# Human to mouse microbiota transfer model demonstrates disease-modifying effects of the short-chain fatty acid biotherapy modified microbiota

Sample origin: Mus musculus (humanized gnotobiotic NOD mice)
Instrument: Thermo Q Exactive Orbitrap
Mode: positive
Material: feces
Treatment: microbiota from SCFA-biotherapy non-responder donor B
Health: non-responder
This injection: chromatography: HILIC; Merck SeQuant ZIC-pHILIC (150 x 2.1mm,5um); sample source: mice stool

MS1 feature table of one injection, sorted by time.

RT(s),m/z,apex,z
1214,425.2144,1.1e6,-
1215,215.6554,3.1e6,-
1216,465.2716,5.1e6,1
1216,324.1918,3.0e6,-
1216,374.2041,2.0e6,-
1216,306.1817,1.8e6,-
1217,188.1763,3.0e6,-
1217,227.1504,1.3e6,-
1218,155.1183,1.3e6,-
1219,336.1921,3.4e6,-
1219,264.1713,3.4e6,-
1219,337.1760,1.9e6,1
1219,299.1429,1.8e6,-
1219,263.1608,1.6e6,-
1219,254.6481,1.5e6,-
1219,272.1971,1.5e6,-
1220,137.1076,2.2e6,-
1220,254.1868,1.2e6,-
1220,225.1236,1.2e6,-
1220,286.1766,1.5e6,-
1221,392.2183,3.7e6,-
1221,295.1656,2.1e6,-
1221,179.1184,2.1e6,-
1221,418.2192,1.7e6,-
1221,262.6637,1.1e6,-
1222,309.1660,5.1e6,-
1222,280.1660,3.5e6,1
1222,346.2093,2.0e6,-
1222,367.1861,1.8e6,1
1222,324.1451,1.4e6,-
1222,324.1653,1.3e6,-
1222,270.1340,1.2e6,-
1224,276.1709,1.5e6,-
1225,322.1766,2.7e6,-
1225,301.1761,2.0e6,-
1226,391.2343,2.0e6,1
1226,326.1709,1.4e6,1
1226,394.1977,1.2e6,-
1227,292.1518,1.6e6,2
1227,149.1077,1.5e6,-
1228,312.1918,4.2e6,1
1229,356.1823,4.1e6,-
1229,445.2418,2.6e6,1
1229,296.1613,1.7e6,-
1229,421.2445,1.2e6,-
1231,151.6260,4.9e6,-
1231,366.2020,2.3e6,1
1231,402.2359,1.7e6,-
1231,395.2413,1.1e6,-
1231,355.2342,1.1e6,-
1232,240.1435,2.8e6,-
1232,338.1463,1.7e6,-
1232,331.1861,1.4e6,-
1233,217.1552,2.4e6,-
1233,325.1761,2.1e6,-
1234,97.9915,3.9e6,-
1234,428.2133,2.6e6,1
1234,373.1735,2.3e6,-
1234,398.2279,2.1e6,1
1234,424.2083,1.5e6,-
1234,294.6773,1.4e6,-
1234,335.1606,1.1e6,-
1235,384.2121,4.4e6,1
1235,327.1915,4.4e6,-
1236,383.2288,4.0e6,-
1236,201.1238,3.1e6,-
1236,272.1726,1.4e6,-
1236,369.1656,1.1e6,-
1237,437.2037,4.7e6,1
1237,357.2501,1.7e6,-
1237,395.2019,1.3e6,-
1237,451.2561,2.1e6,-
1237,359.1632,2.1e6,-
1237,293.1609,1.8e6,-
1238,404.2509,1.6e6,-
1238,412.2083,1.2e6,-
1238,179.1288,1.2e6,-
1239,251.1395,3.2e6,1
1239,232.0972,1.5e6,-
1239,509.2619,1.0e6,-
1240,369.2142,1.1e6,-
1241,377.2188,3.6e6,1
1241,407.2292,3.3e6,-
1241,202.6293,1.3e6,-
1242,372.2127,5.2e6,-
1242,153.1026,3.8e6,-
1242,364.1869,3.6e6,-
1242,302.1715,3.1e6,-
1242,316.1868,1.7e6,-
1242,481.2142,1.5e6,-
1242,290.1717,1.2e6,-
1242,361.1751,1.1e6,-
1243,298.1755,5.1e6,-
1243,310.1763,3.2e6,1
1243,281.1500,2.8e6,-
1243,368.2380,1.4e6,-
1243,288.1650,1.3e6,-
1243,409.2443,1.1e6,-
1244,175.1446,4.6e6,1
1246,401.2508,4.1e6,-
1246,243.1704,1.1e6,-
1246,273.1275,1.1e6,-
1246,385.1967,1.1e6,-
1246,333.1777,1.1e6,-
1248,355.1865,2.6e6,-
1248,116.1072,1.7e6,-
1248,100.0757,1.1e6,-
1248,383.1805,1.1e6,-
1249,258.1558,5.2e6,1
1249,416.2069,4.9e6,-
1249,411.2359,3.5e6,-
1249,250.1556,3.0e6,1
1249,316.1616,2.7e6,-
1249,353.1710,1.6e6,-
1250,332.1693,2.1e6,-
1250,249.1451,1.6e6,-
1250,200.1399,1.5e6,-
1251,117.1025,1.7e6,-
1252,370.1974,2.7e6,-
1252,102.0915,1.3e6,-
1253,431.2624,2.6e6,1
1253,413.2513,2.6e6,-
1253,457.2661,1.4e6,-
1253,403.2078,1.4e6,-
1254,287.6695,3.6e6,-
1254,401.2415,2.5e6,-
1254,402.2222,2.5e6,-
1254,255.6558,1.8e6,-
1254,527.2355,1.8e6,-
1254,336.1730,1.5e6,-
1255,298.1902,5.0e6,-
1255,123.0918,4.7e6,1
1255,280.1662,3.9e6,1
1255,293.1710,3.2e6,-
1255,346.1971,1.1e6,-
1255,301.1879,1.1e6,-
1256,270.1440,4.3e6,1
1256,399.1749,2.9e6,-
1256,381.1651,1.5e6,-
1256,416.2407,1.3e6,-
1256,417.2453,1.1e6,-
1257,464.2355,2.2e6,1
1257,370.1333,2.0e6,-
1257,527.2723,1.8e6,-
1257,278.1866,1.7e6,-
1257,391.2140,1.4e6,-
1257,314.1600,1.3e6,-
1257,228.1707,1.1e6,-
1258,362.2040,4.9e6,-
1258,371.1814,3.1e6,-
1258,165.1027,2.3e6,-
1258,471.2197,1.8e6,1
1258,442.2188,1.7e6,-
1258,291.1558,1.7e6,-
1258,272.1611,1.5e6,-
1258,125.0381,1.3e6,-
1258,308.1974,1.3e6,-
1258,263.1392,1.1e6,-
1258,360.1855,1.1e6,-
1258,302.1434,1.1e6,-
1258,443.2512,1.1e6,-
1259,303.1685,1.7e6,-
1259,216.1349,1.4e6,-
1260,224.1405,1.3e6,-
1261,444.2343,1.8e6,-
1261,455.2434,1.7e6,1
1262,327.2038,1.9e6,-
1264,384.2258,4.6e6,-
1265,224.1307,3.2e6,2
1266,209.1291,5.2e6,1
1266,297.1448,3.9e6,1
1266,429.2464,3.6e6,1
1266,309.1661,3.0e6,-
1266,325.1884,3.0e6,1
1266,265.1186,1.4e6,-
1266,262.1554,4.0e6,-
1267,232.1661,2.4e6,-
1267,244.1545,1.6e6,-
1267,385.2282,1.1e6,-
1267,409.1639,1.1e6,-
1267,254.6479,1.1e6,-
1267,239.1065,1.1e6,-
1268,244.1654,2.3e6,-
1268,426.2016,1.6e6,-
1268,218.1392,1.3e6,-
1269,106.0864,3.2e6,-
1269,130.0865,2.7e6,-
1269,324.1564,2.3e6,-
1269,338.1713,1.3e6,-
1270,136.0971,4.0e6,-
1270,308.1610,1.4e6,-
1270,286.6617,1.3e6,-
1270,283.1294,1.1e6,-
1271,340.1874,5.2e6,1
1271,374.1926,4.3e6,-
1271,368.1819,3.5e6,1
1271,386.1923,2.3e6,-
1271,239.1193,1.9e6,-
1271,221.1500,1.1e6,-
1272,327.1555,4.0e6,-
1272,166.1078,2.5e6,-
1272,147.1131,2.4e6,-
1272,239.1647,1.6e6,-
1272,213.1452,1.2e6,-
1273,425.1917,2.9e6,-
1273,317.0977,2.5e6,-
1274,134.1178,1.6e6,-
1274,228.1236,1.4e6,-
1274,273.1564,1.3e6,-
1275,359.1816,4.5e6,-
1275,275.1510,1.7e6,-
1276,202.1444,2.7e6,-
1276,384.1947,1.5e6,-
1276,429.1873,1.2e6,-
1277,296.1609,3.4e6,-
1277,375.1753,2.4e6,1
1278,347.1945,4.1e6,-
1278,252.1345,3.4e6,-
1278,404.2029,1.8e6,-
1278,188.1400,1.1e6,-
1279,480.2307,1.5e6,-
1281,437.2250,3.7e6,-
1281,442.1988,2.0e6,1
1282,416.1548,4.0e6,1
1282,465.2095,1.9e6,-
1282,104.1071,1.4e6,-
1282,260.1973,1.3e6,-
1282,214.1555,1.1e6,-
1282,331.1498,3.0e6,1
1282,357.1658,2.2e6,-
1282,191.1397,1.7e6,-
1282,155.1182,1.3e6,-
1282,341.1343,1.2e6,-
1285,415.1717,4.3e6,-
1285,437.1401,3.8e6,-
1285,327.2033,3.3e6,-
1285,407.2029,2.8e6,-
1286,259.1407,3.1e6,-
1286,359.1620,1.9e6,-
1286,257.1615,1.2e6,-
1287,133.0975,3.7e6,-
1287,116.0708,2.7e6,-
1287,229.1664,2.3e6,-
1287,229.1550,1.5e6,-
1287,180.1023,1.1e6,-
1287,467.1511,1.1e6,-
1288,274.1490,3.9e6,-
1288,141.1138,1.6e6,-
1288,405.1872,1.4e6,-
1289,132.1022,3.0e6,-
1289,195.1135,2.2e6,-
1289,256.1383,1.4e6,-
1289,264.1446,1.1e6,-
1290,389.1928,3.7e6,-
1290,236.1763,3.2e6,1
1290,237.1239,1.6e6,-
1291,387.1765,2.2e6,-
1291,454.2037,1.8e6,-
1292,315.1542,4.4e6,1
1292,282.1562,3.5e6,-
1292,390.1888,2.6e6,-
1292,377.1923,1.7e6,-
1293,303.2137,1.6e6,-
1293,290.1569,1.3e6,-
1293,303.1083,1.1e6,-
1294,303.1267,1.7e6,-
1294,156.1500,1.1e6,-
1295,97.9915,5.2e6,-
1295,238.1357,4.6e6,-
1295,330.1552,2.0e6,-
1296,345.1659,4.9e6,-
1296,361.1681,2.8e6,-
1296,311.1414,2.2e6,-
1296,328.1556,1.5e6,-
1296,259.1768,1.5e6,-
1296,307.1490,1.3e6,-
1296,315.6536,1.3e6,-
1296,329.1522,5.1e6,-
1296,393.1876,3.0e6,-
1296,406.1334,2.7e6,-
1296,363.1525,1.6e6,-
1296,419.2145,1.4e6,-
1296,280.1293,1.2e6,-
1299,164.1286,3.4e6,-
1299,192.6164,1.4e6,-
1300,122.0813,4.5e6,-
1300,325.1399,1.6e6,-
1300,167.1184,1.3e6,-
1301,423.1981,4.1e6,1
1301,130.0866,3.1e6,-
1301,144.1023,1.3e6,-
1301,303.0883,1.1e6,-
1302,162.0765,3.8e6,-
1302,266.1239,1.4e6,-
1303,274.1397,5.3e6,-
1303,354.1818,3.4e6,-
1303,448.2086,1.4e6,-
1303,409.1819,1.4e6,-
1304,260.1497,4.1e6,1
1304,254.1503,3.0e6,1
1304,211.1447,2.2e6,-
1304,181.1341,2.1e6,-
1304,481.2038,1.3e6,-
1304,272.1495,1.1e6,-
1307,260.1328,2.1e6,-
1307,270.1338,1.8e6,-
1307,206.1217,1.3e6,-
1308,152.0921,3.0e6,-
1308,117.1025,2.2e6,-
1310,332.1709,1.5e6,-
1310,164.0672,1.2e6,-
1311,249.1601,1.2e6,-
1312,432.1495,1.2e6,-
1314,453.1351,2.0e6,-
1315,198.1131,1.3e6,-
1315,97.9915,4.5e6,-
1315,214.1082,3.1e6,1
1315,135.0919,2.0e6,-
1315,318.1545,1.7e6,-
1316,313.1395,1.2e6,1
1317,327.1362,1.7e6,1
1319,141.0512,1.5e6,-
1319,154.0866,1.1e6,-
1320,97.9915,4.8e6,-
1320,139.0182,3.5e6,-
1320,189.1351,2.8e6,-
1320,206.1393,2.0e6,-
1320,220.1381,1.6e6,-
1321,345.1469,3.2e6,-
1322,319.1112,1.9e6,-
1323,216.1236,1.3e6,-
1323,319.2013,1.2e6,-
1325,422.1281,2.2e6,-
1326,439.1929,5.2e6,1
1326,97.9915,4.2e6,-
1326,159.1131,1.3e6,-
1327,215.1507,1.1e6,-
1328,337.1721,2.2e6,1
1328,271.1289,1.6e6,-
1329,147.0918,1.1e6,-
1330,146.1655,3.9e6,-
1331,275.1719,2.1e6,-
1332,247.1294,4.6e6,1
1332,169.0952,4.3e6,1
1332,129.1025,3.8e6,1
1332,226.0869,1.4e6,-
1333,191.1032,3.4e6,1
1333,210.1093,1.1e6,-
1334,155.1274,2.2e6,-
1335,358.2008,2.8e6,1
1335,147.1009,1.3e6,-
1335,294.1669,1.3e6,-
1335,148.1102,1.1e6,-
1345,348.1656,1.2e6,-
1346,241.1189,1.9e6,-
1347,201.1240,2.5e6,-
1366,97.9915,4.0e6,-
1374,292.1508,3.8e6,1
1375,165.1027,1.5e6,-
1383,235.1083,1.5e6,-
1389,146.1291,1.7e6,-
1404,175.1034,3.3e6,1
1406,219.1091,4.1e6,1
1406,175.1447,3.0e6,-
1406,116.0708,1.6e6,-
1407,175.1401,2.1e6,-
1408,175.0934,3.6e6,-
1409,176.1162,4.3e6,-
1409,158.0927,1.6e6,-
1410,97.9915,4.7e6,-
1410,130.0978,1.7e6,-
1410,232.1295,1.5e6,-
1411,386.2070,3.9e6,1
1411,288.0937,2.5e6,1
1412,175.1068,3.1e6,-
1412,175.0986,2.1e6,-
1412,175.1487,2.0e6,-
1412,197.1012,1.5e6,-
1415,214.6224,1.3e6,-
1420,175.1455,1.7e6,-
1424,175.0937,1.1e6,-
1439,115.0868,2.8e6,-
1441,124.0588,2.2e6,1
1460,310.1613,1.6e6,-
1480,202.1192,1.4e6,-
1511,212.0874,1.1e6,-
1527,161.0917,1.1e6,-
1551,97.9915,4.2e6,-
1571,212.0873,1.1e6,-
1623,234.0776,4.5e6,-
1624,317.1726,3.4e6,1
1625,165.0551,3.0e6,1
1625,183.0657,2.4e6,1
1625,221.1177,1.8e6,1
1625,294.2067,1.6e6,1
1625,277.1802,1.5e6,1
1626,161.0970,2.3e6,1
1626,196.9550,1.5e6,-
1626,312.2174,1.4e6,1
1626,203.1074,1.1e6,1
